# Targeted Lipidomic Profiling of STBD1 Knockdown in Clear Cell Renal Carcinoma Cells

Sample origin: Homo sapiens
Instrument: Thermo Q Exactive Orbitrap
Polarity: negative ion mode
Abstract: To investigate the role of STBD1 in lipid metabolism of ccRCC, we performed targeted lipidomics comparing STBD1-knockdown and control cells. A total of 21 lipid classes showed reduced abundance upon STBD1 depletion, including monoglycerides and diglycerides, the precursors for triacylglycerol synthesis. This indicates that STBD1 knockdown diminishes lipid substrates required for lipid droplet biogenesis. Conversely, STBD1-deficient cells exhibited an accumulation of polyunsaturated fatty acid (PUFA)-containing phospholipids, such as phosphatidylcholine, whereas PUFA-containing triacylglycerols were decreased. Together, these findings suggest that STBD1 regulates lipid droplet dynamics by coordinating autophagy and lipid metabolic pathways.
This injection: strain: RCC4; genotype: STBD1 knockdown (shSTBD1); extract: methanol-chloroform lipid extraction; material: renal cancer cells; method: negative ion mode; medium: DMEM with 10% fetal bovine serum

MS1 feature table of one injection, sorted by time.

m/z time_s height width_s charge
398.2131 236 3.2e4 11 -
458.8628 236 3.1e4 22 -
365.8876 236 2.9e4 24 -
258.9008 236 2.9e4 24 -
427.8588 236 2.5e4 10 -
472.3469 236 2.3e4 13 -
717.3771 236 2.3e4 11 -
452.8725 236 2.2e4 22 -
433.8745 236 2.1e4 21 -
323.2209 236 2.0e4 10 -
308.9164 236 1.9e4 25 -
668.8413 236 1.9e4 29 -
536.8842 236 1.9e4 24 -
384.8624 236 1.9e4 29 -
326.2210 236 1.7e4 22 -
275.8796 236 1.7e4 22 -
231.8710 236 1.7e4 29 -
370.8868 236 1.7e4 24 -
447.9098 236 1.6e4 28 -
380.8729 236 1.6e4 25 -
379.9219 236 1.6e4 29 -
401.9258 236 1.5e4 27 -
575.8638 236 1.5e4 19 -
390.1275 238 5.2e4 11 1
328.9039 238 5.0e4 25 -
464.8788 238 4.6e4 22 -
354.1507 238 4.5e4 11 -
221.1545 238 3.6e4 22 -
532.8663 238 3.6e4 27 -
600.8542 238 3.4e4 22 -
398.8867 238 3.3e4 25 -
372.9017 238 2.8e4 27 -
446.3314 238 2.1e4 11 -
239.1287 238 1.9e4 18 -
201.8586 238 1.7e4 24 -
228.1603 238 1.6e4 21 -
212.9105 239 2.1e4 25 -
712.8384 239 2.1e4 25 -
454.8499 239 2.0e4 19 -
520.8588 239 1.9e4 27 -
204.9399 239 1.6e4 16 -
714.8436 239 1.6e4 34 -
524.8495 239 1.5e4 25 -
203.0598 242 1.5e4 27 -
400.1475 244 1.2e5 11 1
644.8515 244 3.1e4 27 -
330.8994 244 2.3e4 25 -
457.1287 244 1.9e4 10 -
381.2800 244 1.8e4 22 -
312.8853 244 1.7e4 21 -
339.2331 244 1.7e4 25 -
285.9086 244 1.6e4 27 -
408.1821 244 1.5e4 13 -
662.4224 246 1.6e5 6 1
281.2487 246 1.3e5 9 -
457.2266 246 1.0e5 11 1
397.1689 246 9.4e4 9 -
379.1796 246 8.0e4 9 1
416.1430 246 7.1e4 9 1
646.4276 246 6.9e4 10 1
440.2238 246 6.1e4 11 1
675.4051 246 5.7e4 13 1
265.1481 246 5.4e4 25 -
459.1292 246 4.1e4 8 -
456.1298 246 3.6e4 8 -
436.8776 246 3.5e4 29 -
458.8896 246 3.3e4 19 -
455.3185 246 3.2e4 11 -
540.1491 246 3.0e4 11 -
718.8561 246 2.8e4 43 -
526.8501 246 2.8e4 29 -
424.1774 246 2.4e4 11 -
384.8846 246 2.1e4 27 -
453.1303 246 2.0e4 10 -
580.3627 246 1.8e4 13 -
458.1302 246 1.7e4 8 -
312.2053 246 1.7e4 25 -
421.2269 246 1.6e4 19 -
260.9162 246 1.5e4 11 -
592.8376 246 1.5e4 27 -
723.5959 247 1.1e5 8 1
473.2830 247 8.2e4 24 1
394.8909 247 5.7e4 27 -
236.1052 247 4.9e4 22 -
304.9143 247 4.2e4 24 -
576.8642 247 3.8e4 25 -
380.1663 247 3.4e4 11 -
390.9018 247 3.4e4 30 -
462.8791 247 3.3e4 24 -
424.2288 247 3.1e4 9 -
326.9036 247 2.9e4 25 -
386.8624 247 2.9e4 30 -
808.5736 247 2.6e4 8 -
594.8377 247 2.4e4 27 -
248.9095 247 2.3e4 29 -
482.1661 247 2.2e4 11 -
375.8782 247 2.2e4 27 -
300.9025 247 2.1e4 27 -
388.8590 247 2.0e4 25 -
483.2229 247 2.0e4 11 -
